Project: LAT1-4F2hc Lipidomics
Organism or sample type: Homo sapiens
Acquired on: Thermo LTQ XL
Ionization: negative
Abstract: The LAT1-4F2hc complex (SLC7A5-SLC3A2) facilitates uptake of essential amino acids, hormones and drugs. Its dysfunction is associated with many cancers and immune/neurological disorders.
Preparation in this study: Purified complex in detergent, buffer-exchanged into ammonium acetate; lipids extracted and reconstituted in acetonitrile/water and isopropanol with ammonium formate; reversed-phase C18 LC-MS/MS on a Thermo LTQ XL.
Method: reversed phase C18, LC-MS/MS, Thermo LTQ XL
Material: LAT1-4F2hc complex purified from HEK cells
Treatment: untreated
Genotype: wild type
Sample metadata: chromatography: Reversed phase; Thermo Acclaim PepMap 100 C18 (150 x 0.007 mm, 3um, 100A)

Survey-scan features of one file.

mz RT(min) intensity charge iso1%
1335.526 26.26 1.3e4 - -
485.135 26.26 7.3e3 - -
500.848 26.26 6.7e3 - -
414.801 26.26 5.0e3 - -
422.832 26.41 6.3e3 - -
442.890 26.41 5.9e3 - -
1267.539 26.57 2.9e4 1 67
1345.555 26.57 1.6e4 - -
1277.567 26.72 3.4e4 - -
1193.787 26.87 2.1e4 1 57
472.759 26.87 9.1e3 - -
1003.563 27.02 8.7e3 - -
1006.776 27.32 3.3e4 - -
988.742 27.32 1.6e4 - -
981.763 27.32 1.3e4 - -
409.105 27.32 1.2e4 - -
806.575 27.32 1.2e4 - -
972.755 27.47 3.9e4 1 59
1232.565 27.47 2.4e4 - -
434.859 27.47 5.3e3 - -
1024.785 27.62 1.2e4 1 87
802.208 27.92 8.6e3 - -
1187.980 28.08 1.1e4 - -
833.603 28.23 1.2e4 - -
1063.785 28.23 1.0e4 - -
432.861 28.23 5.7e3 - -
1278.571 28.38 2.2e4 - -
777.541 28.38 9.6e3 - -
875.449 28.85 1.0e4 - -
1233.565 28.85 8.2e3 - -
1166.584 29.00 3.5e4 - -
964.765 29.00 1.7e4 - -
1339.857 29.31 4.3e4 1 67
658.433 29.31 3.5e4 2 74
1433.858 29.47 1.1e4 1 117
1423.829 29.63 3.6e4 1 77
1052.816 29.78 2.4e4 1 53
1094.787 29.78 2.2e4 1 64
1167.586 29.78 1.2e4 - -
1016.774 29.94 3.0e4 1 72
1084.762 29.94 1.3e4 - -
1000.786 30.09 1.7e4 - -
606.158 30.09 8.3e3 - -
1039.785 30.24 3.8e4 1 67
1391.887 30.24 2.3e4 1 70
684.450 30.24 1.9e4 2 95
701.525 30.66 7.4e3 - -
744.549 30.91 1.1e4 - -
588.575 30.96 2.2e4 - -
726.537 30.96 6.4e3 - -
1231.562 30.98 3.0e4 - -
588.583 31.15 2.2e4 - -
442.671 31.20 4.2e3 - -
482.787 31.22 6.9e3 - -
424.830 31.22 6.8e3 - -
1325.495 31.24 8.8e3 - -
432.861 31.24 7.1e3 - -
414.801 31.24 5.7e3 - -
588.790 31.26 1.4e4 - -
728.554 31.26 9.2e3 - -
788.538 31.32 8.7e3 - -
1319.891 31.47 2.5e4 1 88
1435.874 31.63 1.8e4 - -
1519.848 31.95 4.8e4 1 71
1567.779 31.95 4.5e4 1 94
1529.879 31.95 3.1e4 1 99
1627.733 31.95 2.7e4 - -
1588.840 31.95 1.6e4 - -
1579.804 32.11 1.6e4 - -
1080.849 32.27 1.4e4 - -
1536.839 32.43 1.9e4 - -
805.572 32.74 1.1e4 - -
776.539 32.74 9.9e3 - -
1386.939 32.90 5.0e4 - -
1512.839 33.22 4.2e4 1 98
1456.879 33.22 3.2e4 - -
1605.838 33.36 4.6e4 1 96
1665.796 33.36 3.6e4 1 49
1713.723 33.36 3.5e4 - -
1608.839 33.36 3.5e4 1 44
1626.898 33.36 3.1e4 - -
1715.723 33.36 2.6e4 - -
1674.829 33.36 2.5e4 1 80
1683.851 33.36 2.2e4 - -
1717.709 33.36 1.0e4 - -
1653.766 33.51 4.5e4 1 85
1563.864 33.83 4.3e4 1 119
1622.826 33.83 2.1e4 - -
1335.527 33.99 1.0e4 - -
1473.965 34.30 3.2e4 - -
1741.755 34.46 4.2e4 - -
1701.855 34.46 2.7e4 1 99
1654.931 34.46 2.3e4 - -
1550.896 34.46 1.9e4 - -
1633.869 34.60 5.2e4 - -
1635.869 34.60 5.1e4 1 66
1681.800 34.60 5.1e4 1 81
1744.751 34.60 2.1e4 - -
1278.569 34.60 1.0e4 - -
1592.900 34.76 4.3e4 - -
